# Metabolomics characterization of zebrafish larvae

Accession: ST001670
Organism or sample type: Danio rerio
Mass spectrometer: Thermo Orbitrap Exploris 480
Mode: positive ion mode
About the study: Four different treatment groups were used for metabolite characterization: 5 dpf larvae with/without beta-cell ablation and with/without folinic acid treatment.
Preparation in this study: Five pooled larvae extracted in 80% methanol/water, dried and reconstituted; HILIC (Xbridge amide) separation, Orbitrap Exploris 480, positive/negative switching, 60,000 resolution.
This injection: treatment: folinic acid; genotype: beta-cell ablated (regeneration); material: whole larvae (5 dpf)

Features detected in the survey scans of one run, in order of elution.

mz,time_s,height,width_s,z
202.180,154,1.7e5,5,-
370.280,154,1.0e5,5,-
792.555,154,9.7e4,4,-
331.209,154,8.6e4,4,-
537.536,155,7.9e5,7,1
240.196,155,7.3e5,5,1
597.488,155,7.3e5,7,-
369.009,155,6.7e5,11,-
788.617,155,5.4e5,5,1
247.242,155,4.9e5,12,-
255.997,155,4.9e5,11,-
345.221,155,4.6e5,7,1
822.528,155,3.3e5,13,1
212.201,155,3.1e5,10,-
649.519,155,2.8e5,9,1
758.570,155,2.8e5,5,1
786.601,155,2.2e5,5,1
257.995,155,2.1e5,17,-
411.232,155,2.0e5,4,-
368.014,155,1.9e5,11,-
183.101,155,1.8e5,7,-
70.570,155,1.7e5,11,-
226.217,155,1.6e5,10,-
182.154,155,1.5e5,4,-
306.279,155,1.5e5,15,-
210.102,155,1.4e5,5,-
568.313,155,1.3e5,4,-
688.521,155,1.3e5,7,-
279.205,155,1.3e5,4,-
438.379,155,1.2e5,7,-
329.243,155,1.1e5,3,-
228.079,155,1.1e5,4,-
482.405,155,1.1e5,9,-
780.554,155,1.1e5,5,-
774.601,155,8.8e4,5,-
394.353,155,8.8e4,7,-
784.584,155,8.4e4,3,-
526.431,155,8.4e4,9,-
811.529,155,3.1e5,14,-
299.306,155,3.0e5,10,-
